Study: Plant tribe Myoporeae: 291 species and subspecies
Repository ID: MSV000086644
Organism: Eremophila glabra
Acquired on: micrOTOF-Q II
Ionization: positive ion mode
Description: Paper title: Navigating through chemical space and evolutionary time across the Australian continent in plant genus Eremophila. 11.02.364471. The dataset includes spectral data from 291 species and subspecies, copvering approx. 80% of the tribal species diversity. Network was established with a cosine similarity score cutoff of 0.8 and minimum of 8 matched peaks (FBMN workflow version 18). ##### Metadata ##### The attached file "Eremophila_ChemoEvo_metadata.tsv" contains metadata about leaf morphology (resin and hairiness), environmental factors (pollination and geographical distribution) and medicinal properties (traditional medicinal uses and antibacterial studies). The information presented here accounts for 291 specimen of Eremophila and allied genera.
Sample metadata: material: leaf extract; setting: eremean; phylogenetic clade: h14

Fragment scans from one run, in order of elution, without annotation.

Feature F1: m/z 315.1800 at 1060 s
109.100 100
207.100 23
67.055 16
231.102 14
161.093 12
245.115 10
133.062 10
191.071 9
110.105 9
203.073 9

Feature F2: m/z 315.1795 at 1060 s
109.102 100
207.101 24
67.054 14
245.118 9
69.069 8
227.140 8
81.070 6
110.107 6
231.100 6
143.084 5

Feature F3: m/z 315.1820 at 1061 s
109.102 100
67.054 24
207.103 17
231.097 15
110.107 9
81.068 8
159.078 7
189.092 6
145.059 6
82.071 5

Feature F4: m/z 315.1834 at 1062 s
109.101 100
207.101 16
67.055 12
110.103 11
81.069 7
189.092 7
231.099 7
145.092 3
245.116 3
203.135 3

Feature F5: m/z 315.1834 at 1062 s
109.100 100
67.053 20
207.101 14
110.104 11
81.070 7
231.104 7
189.086 5
208.107 4
68.059 3
315.187 3

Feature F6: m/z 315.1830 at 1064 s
109.101 100
67.054 15
207.102 14
110.105 10
189.091 8
81.071 7
231.097 5
208.114 3
161.095 2

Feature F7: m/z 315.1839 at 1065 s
109.101 100
67.054 17
207.101 16
110.105 8
81.070 7
189.089 6
231.100 4
161.095 3

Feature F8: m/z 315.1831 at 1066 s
109.101 100
67.054 14
207.102 14
110.105 8
81.070 6
189.092 5
231.102 5
107.084 2

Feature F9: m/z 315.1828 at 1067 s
109.101 100
207.100 16
67.054 13
110.105 9
189.089 7
81.068 7
161.097 3
231.099 3
208.101 2

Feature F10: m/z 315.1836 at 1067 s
109.101 100
207.101 16
67.054 14
110.104 9
81.070 8
231.102 5
189.091 5
161.095 2

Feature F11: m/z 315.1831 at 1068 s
109.101 100
67.054 17
207.101 14
110.104 10
189.090 6
81.070 6
231.103 5
69.069 3
208.102 2
161.096 2

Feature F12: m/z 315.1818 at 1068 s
109.101 100
67.054 19
207.102 15
81.069 8
110.105 7
189.091 5
231.100 5
161.099 2
107.085 2

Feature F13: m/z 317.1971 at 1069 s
109.101 100
110.103 22
207.100 13
67.054 10
231.101 7
81.069 6
189.092 5
208.104 5
107.083 3
315.197 3

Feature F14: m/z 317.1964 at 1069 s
109.102 100
67.054 24
207.103 17
110.105 16
231.101 12
81.069 9
189.092 7
208.104 5
161.097 5
69.071 4

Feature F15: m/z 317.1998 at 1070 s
109.101 100
207.102 22
110.104 21
67.054 13
208.104 7
231.106 6
81.070 5
189.092 5
69.068 4
315.194 4

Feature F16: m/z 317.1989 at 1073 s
109.100 100
207.101 20
110.103 17
67.054 13
161.098 8
81.068 7
68.071 6
189.092 5
208.106 5
231.107 5

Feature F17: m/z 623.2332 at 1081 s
605.219 100
605.285 41
606.261 37
189.135 31
205.118 30

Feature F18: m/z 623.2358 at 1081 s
605.237 100
606.232 85
605.337 43
170.139 38
315.194 37
545.212 36
227.137 35
203.060 33
563.318 32

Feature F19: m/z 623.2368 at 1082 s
623.246 100
605.225 16
606.239 6
163.158 6
591.201 6
563.251 5
573.218 5

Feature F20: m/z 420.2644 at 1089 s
191.071 100
205.085 18
231.099 11
192.075 9
315.187 9
203.061 9
217.086 8
111.123 8
206.085 7
259.127 7

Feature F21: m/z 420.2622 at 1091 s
191.071 100
205.086 14
147.082 14
203.073 13
192.072 12
316.207 10
111.117 8
259.123 8
231.094 7
315.192 7

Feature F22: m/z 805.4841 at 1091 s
315.196 100
191.070 37
316.197 22
205.080 19
385.241 9
297.186 9
177.052 8
203.071 8
190.882 7
527.282 6

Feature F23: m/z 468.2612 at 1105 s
191.071 100
192.077 20
205.089 16
315.187 16
203.062 13
69.067 12
177.055 10
219.101 9
316.192 9
201.120 8

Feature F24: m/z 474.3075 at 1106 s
191.071 100
205.089 22
315.195 15
247.132 14
192.100 11
177.054 11
245.110 9
231.105 9
203.121 8
217.085 8

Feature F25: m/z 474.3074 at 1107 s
191.070 100
205.088 16
245.120 16
192.072 16
247.144 12
203.069 11
231.100 10
315.195 10
233.113 9
147.077 7

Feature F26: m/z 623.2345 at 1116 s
605.227 100
606.242 72
545.229 34
172.129 29
297.196 24
261.195 24
185.151 23
546.217 23

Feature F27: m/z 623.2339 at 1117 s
605.239 100
606.228 59
563.229 31
546.213 28
595.270 26
316.199 22
545.199 22
607.245 21
545.341 21
621.242 20

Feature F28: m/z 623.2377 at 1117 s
605.241 100
606.235 57
545.216 22
193.085 13
555.209 13
147.142 13

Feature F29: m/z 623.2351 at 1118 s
605.233 100
606.248 56
546.218 15
574.214 14
563.277 12
545.240 11
546.503 9
595.231 8
553.293 8
568.478 8

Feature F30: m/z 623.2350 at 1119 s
605.236 100
606.242 49
605.360 19
545.220 14
545.321 11
563.224 10
573.222 10
508.685 9
568.306 9
575.189 7

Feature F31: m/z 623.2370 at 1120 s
623.246 100
605.247 34
606.252 17
545.226 6
191.061 4
573.202 4
517.219 4
215.139 4
574.228 3
279.236 3

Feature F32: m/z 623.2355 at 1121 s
605.242 100
606.236 46
605.352 16
545.223 15
573.210 13
546.230 11
563.241 10
491.274 8
187.074 7
291.253 7

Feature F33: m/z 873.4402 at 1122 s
315.196 100
191.072 37
316.200 25
205.086 8
192.079 6
245.117 6
231.102 4
259.135 4
297.185 4
219.097 4

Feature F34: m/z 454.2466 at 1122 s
191.071 100
205.082 20
206.085 15
231.104 13
203.070 13
315.201 13
145.059 12
217.082 11
111.117 11
246.120 11

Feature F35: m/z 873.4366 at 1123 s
315.195 100
191.070 37
316.197 27
205.087 9
203.071 5
189.053 5
177.058 4
231.097 4
245.117 3
219.106 3

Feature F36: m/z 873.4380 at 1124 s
315.195 100
191.071 32
316.199 20
205.088 9
419.222 6
203.072 5
245.118 4
189.056 4
259.132 3
192.071 3

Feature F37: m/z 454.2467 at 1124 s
191.069 100
205.085 19
259.131 14
315.194 14
203.075 13
177.054 11
245.115 11
192.074 10
231.104 9
315.244 8

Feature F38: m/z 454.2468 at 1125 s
191.071 100
205.084 30
245.117 21
203.070 15
69.071 13
259.136 13
231.100 12
177.053 11
315.193 11
192.077 9

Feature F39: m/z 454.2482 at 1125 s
191.069 100
205.085 30
203.073 18
315.188 17
231.099 15
245.122 14
177.055 13
192.076 11
147.085 9
219.098 9

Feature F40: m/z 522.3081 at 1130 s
208.132 100
184.081 14
209.132 13
104.109 12
313.165 6

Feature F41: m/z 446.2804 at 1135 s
191.070 100
205.086 24
245.117 13
192.074 10
177.057 10
203.073 8
173.060 7
231.099 7
316.192 6
217.082 6

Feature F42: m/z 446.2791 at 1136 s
191.070 100
205.089 17
245.118 16
192.072 16
231.101 10
315.198 9
177.059 8
203.072 8
259.135 8
217.091 7

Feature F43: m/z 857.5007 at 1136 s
315.194 100
191.071 51
316.218 15
192.072 12
205.084 9
297.183 6
317.196 6
259.141 5
203.068 5
231.096 5

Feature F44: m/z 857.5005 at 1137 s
315.194 100
191.070 65
205.085 20
316.215 13
192.074 10
245.116 8
111.115 7
259.135 7
123.118 5
189.060 5

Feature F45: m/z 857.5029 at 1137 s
315.195 100
191.071 65
316.198 23
259.129 15
205.089 15
297.170 10
177.062 7
192.074 7
245.117 7
203.072 5

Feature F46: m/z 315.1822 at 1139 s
191.070 100
147.081 65
145.064 65
69.069 40
203.069 40
173.060 40
159.082 37
177.056 33
189.053 29
161.095 20

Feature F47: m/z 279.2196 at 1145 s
81.070 100
95.086 78
67.055 71
109.101 42
123.116 24
69.068 14
79.056 12
93.072 12
91.051 11
96.091 10

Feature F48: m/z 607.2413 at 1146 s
547.227 100
283.204 75
301.211 75
229.089 73
297.148 69
191.059 68
579.208 67

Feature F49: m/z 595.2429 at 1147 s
567.256 100
453.059 91

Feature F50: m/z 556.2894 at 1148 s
242.117 100
279.229 22
109.100 16
243.119 11
95.084 9
280.235 8
123.117 7
137.127 7
181.123 5
261.224 5

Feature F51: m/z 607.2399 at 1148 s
547.231 100
579.263 45
297.205 38
191.071 37
161.095 34
548.224 31
299.250 28

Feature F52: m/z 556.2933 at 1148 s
242.118 100
243.120 20
109.100 16
279.229 15
95.085 7
137.131 6
123.117 6
313.265 4
261.222 4
155.009 4

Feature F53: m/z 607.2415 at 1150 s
547.232 100
579.240 34
548.235 26
580.271 26
257.112 20
522.918 19
283.287 18
589.391 17

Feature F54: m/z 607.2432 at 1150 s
547.233 100
579.257 60
548.245 49
374.211 38
331.258 36
191.075 35
243.104 30
135.133 28
283.272 28
320.278 28

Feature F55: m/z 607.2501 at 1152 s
607.255 100
547.221 4
548.219 4
547.270 4
579.295 3
544.413 2
575.196 2

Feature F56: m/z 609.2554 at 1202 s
591.251 100
605.858 87
193.134 68
333.300 67

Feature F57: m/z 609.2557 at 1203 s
591.267 100
592.236 38
532.249 26
504.234 25
559.216 24

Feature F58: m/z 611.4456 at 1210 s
609.268 100
335.260 14
333.235 13
592.274 11
259.199 10
177.162 8
593.237 8
147.121 7
140.110 6
532.236 6

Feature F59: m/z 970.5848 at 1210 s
611.462 100
612.467 29
773.522 15
613.531 13
335.259 11
773.589 9
333.275 7
333.235 7
261.237 6
163.066 6

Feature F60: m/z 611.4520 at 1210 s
609.278 100
335.261 26
333.244 21
592.248 17
257.202 11
331.216 11
163.148 10
593.411 9
151.113 9
259.200 9

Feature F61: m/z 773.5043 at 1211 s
611.468 100
612.468 46
335.255 38
773.511 19
259.202 17
333.235 16
593.469 8
755.512 8
613.522 7
184.070 7

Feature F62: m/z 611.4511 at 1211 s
609.269 100
335.249 36
609.350 35
147.120 21
259.215 20
592.266 19
333.240 17
199.150 17
520.370 15
261.221 15

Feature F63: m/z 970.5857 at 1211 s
611.468 100
612.463 34
335.259 11
593.433 7
773.623 7
613.472 7
333.242 6
163.060 6
334.247 5
421.298 5

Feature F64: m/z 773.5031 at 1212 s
611.463 100
612.466 57
335.258 22
333.240 20
259.200 18
613.474 15
336.263 10
335.314 8
260.208 7
241.188 7

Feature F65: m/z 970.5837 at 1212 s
611.464 100
612.468 45
335.259 15
613.456 15
333.237 10
259.204 7
774.513 6
241.185 6
773.560 6
163.058 6

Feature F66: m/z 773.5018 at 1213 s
611.464 100
612.468 55
335.258 37
259.201 24
333.242 18
773.500 16
613.466 12
336.262 7
261.226 6
594.438 6

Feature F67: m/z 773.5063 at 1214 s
611.469 100
612.471 45
259.206 28
335.257 27
333.245 15
336.261 9
257.192 9
593.468 8
334.237 6
184.066 6

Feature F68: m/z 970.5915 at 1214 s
611.463 100
612.469 45
335.266 10
613.461 9
613.525 9
773.549 8
755.516 7
333.241 7
774.531 6
163.065 6

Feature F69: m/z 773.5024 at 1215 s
611.466 100
612.474 41
335.261 27
773.513 26
333.240 19
259.203 12
613.477 11
336.262 7
755.511 6
593.461 6

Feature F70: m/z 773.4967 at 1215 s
611.471 100
259.206 42
612.471 37
335.262 27
773.503 25
333.245 15
613.458 14
334.242 10
719.479 9
161.133 9

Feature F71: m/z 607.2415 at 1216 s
547.218 100
591.270 95
271.139 60
548.285 59
577.373 53

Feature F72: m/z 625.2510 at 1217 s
538.262 100
565.248 80
581.272 75
566.247 70
607.248 55
582.277 48
539.244 43
537.240 41
608.260 34
608.329 32

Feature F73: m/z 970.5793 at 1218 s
611.467 100
612.469 40
613.468 10
756.507 9
163.059 8
333.234 8
335.274 6
773.515 6
680.842 5
611.730 5

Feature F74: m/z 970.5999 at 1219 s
611.466 100
612.466 47
335.259 10
613.462 9
163.061 9
773.509 6
259.208 6
755.500 6
333.237 6
737.477 5

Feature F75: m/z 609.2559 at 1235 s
591.271 100
591.221 86
591.336 57
592.261 54
365.177 39
206.088 34
551.302 34
259.198 31

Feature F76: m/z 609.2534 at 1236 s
591.256 100
592.252 56
559.317 17
271.167 17
531.238 16
591.398 15
607.327 15
592.385 14
607.219 14

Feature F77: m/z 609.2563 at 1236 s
591.261 100
592.263 51
591.389 25
559.224 18
531.237 17
550.230 16
259.217 15
549.273 14
559.288 13
550.299 12

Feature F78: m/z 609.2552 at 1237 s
591.254 100
592.260 45
559.231 16
560.246 14
591.430 12
531.242 11
593.266 11
550.283 8
549.247 8
532.387 8

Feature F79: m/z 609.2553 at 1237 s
591.261 100
592.261 27
559.235 17
531.240 14
593.266 7
591.436 5
532.242 5
549.251 4
504.245 4
219.179 4

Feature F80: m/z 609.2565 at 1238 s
591.259 100
592.262 34
531.232 16
593.265 8
550.245 8
559.236 8
532.235 6
549.246 5
560.231 5

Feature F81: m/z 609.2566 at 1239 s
591.260 100
592.260 42
559.232 13
531.235 11
593.264 9
549.240 6
550.263 5

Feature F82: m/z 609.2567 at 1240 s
591.259 100
592.263 42
559.228 11
531.244 10
593.270 6

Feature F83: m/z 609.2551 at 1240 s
591.260 100
592.260 38
559.232 11
531.234 10
593.255 7
550.255 5

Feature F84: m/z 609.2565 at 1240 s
591.259 100
592.266 34
531.243 16
559.228 11
593.258 10

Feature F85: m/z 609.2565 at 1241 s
591.257 100
592.262 49
531.232 13
559.236 10
593.258 9
532.240 6

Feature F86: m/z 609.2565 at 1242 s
591.260 100
592.259 37
559.238 10
531.237 9
593.268 6
532.238 6
550.254 5

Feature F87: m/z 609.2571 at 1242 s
591.256 100
592.260 36
531.241 10
559.232 9
593.258 7
577.243 5

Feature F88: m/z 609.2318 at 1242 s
591.259 100
592.261 35
531.238 12
559.239 6
532.241 5
593.272 5
550.257 5

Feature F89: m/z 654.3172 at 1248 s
637.306 100
638.311 39
581.236 20
581.338 7
639.306 7
365.199 5
582.255 5
321.043 4
639.396 4
482.512 4

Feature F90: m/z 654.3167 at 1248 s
637.298 100
581.236 26
638.323 24
582.240 9
639.294 8
639.396 4
582.487 3
95.085 3
411.303 3
337.010 2

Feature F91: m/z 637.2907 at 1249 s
581.240 100
582.239 39
525.189 17
337.031 10
393.078 7
583.257 7

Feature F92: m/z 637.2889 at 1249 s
581.244 100
582.244 25
525.184 11
393.083 10
583.240 4
504.557 3
581.514 3
469.112 3
337.031 3
245.074 2

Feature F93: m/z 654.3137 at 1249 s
637.306 100
638.301 37
581.240 25
639.328 6
582.246 5
582.344 2
637.576 2
224.171 2

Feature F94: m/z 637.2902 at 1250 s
637.299 100
581.239 67
582.238 24
525.170 8
393.086 5
583.256 3
129.067 2
337.014 2
351.173 2
526.155 2

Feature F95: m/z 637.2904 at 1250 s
581.242 100
582.247 41
525.181 12
583.258 8
393.077 8
337.026 5
526.172 3
394.105 3
582.029 3

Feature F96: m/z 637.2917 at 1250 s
581.238 100
582.244 43
525.176 8
583.241 7
526.172 4
393.087 4
338.086 2

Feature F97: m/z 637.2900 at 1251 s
581.244 100
582.249 32
583.255 7
525.174 6
337.018 6
393.084 3
527.188 3
526.176 3
525.093 3
339.275 2

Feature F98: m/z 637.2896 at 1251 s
581.240 100
582.243 37
393.079 8
525.180 7
583.261 5
526.187 4
337.043 4
525.278 4
581.541 3
585.633 3

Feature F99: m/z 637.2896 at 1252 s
581.241 100
582.242 39
525.188 13
393.094 8
583.242 7
551.284 3
337.010 3
434.339 3
189.163 3
317.202 3

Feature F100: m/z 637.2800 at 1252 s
581.243 100
582.243 30
525.180 20
337.023 9
393.092 6
583.230 6
526.180 4
291.214 4
393.199 4
165.125 3

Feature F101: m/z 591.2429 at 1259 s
589.247 100

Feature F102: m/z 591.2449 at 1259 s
589.287 100
589.237 67
531.214 60

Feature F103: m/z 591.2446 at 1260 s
589.245 100
313.269 33
487.317 24
480.474 22

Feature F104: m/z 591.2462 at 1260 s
589.238 100
257.174 22

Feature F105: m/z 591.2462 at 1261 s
589.237 100

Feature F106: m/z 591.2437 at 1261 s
589.239 100
589.312 77
488.306 57

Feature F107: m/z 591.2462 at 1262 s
589.230 100
589.316 56
531.233 55

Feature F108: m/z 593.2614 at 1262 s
591.250 100
533.244 11
588.396 9

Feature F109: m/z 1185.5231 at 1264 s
593.271 100
594.276 53
591.254 19
595.271 13
592.278 9
624.390 6
870.475 4

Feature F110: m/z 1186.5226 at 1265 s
593.273 100
594.275 47
595.277 12
595.372 4
596.279 4
591.267 3
592.255 2
589.887 2

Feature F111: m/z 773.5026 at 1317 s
611.462 100
612.475 32
335.261 29
259.202 23
333.241 18
261.218 11
613.464 11
173.133 9
241.191 9
351.247 8

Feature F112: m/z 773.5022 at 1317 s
611.464 100
612.468 46
335.254 26
333.242 17
613.470 10
259.205 10
756.471 6
147.118 6
259.282 6
737.446 6

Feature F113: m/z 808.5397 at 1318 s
611.472 100
612.458 41
335.253 24
333.247 23
259.203 18
336.300 12
337.280 8
593.456 8
334.241 8
241.200 8

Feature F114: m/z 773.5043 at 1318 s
611.465 100
612.462 47
259.206 28
335.258 25
333.243 19
611.650 8
613.466 7
337.262 7
755.502 6
755.544 6

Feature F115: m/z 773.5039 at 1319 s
611.465 100
612.463 57
335.255 33
773.503 25
333.239 23
259.201 17
336.254 14
613.480 13
261.219 9
260.209 9

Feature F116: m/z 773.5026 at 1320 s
611.463 100
612.465 61
335.257 34
259.204 27
333.243 15
613.470 10
593.470 9
261.212 9
260.209 8
121.099 8

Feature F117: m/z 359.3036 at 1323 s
71.086 100
85.102 91
95.086 70
109.101 55
83.085 42
81.070 41
97.101 40
341.302 28
123.117 25
69.069 19

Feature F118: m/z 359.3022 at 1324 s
85.100 100
71.085 89
95.085 66
97.101 43
83.084 40
109.100 40
81.070 36
123.117 29
341.300 24
67.054 22
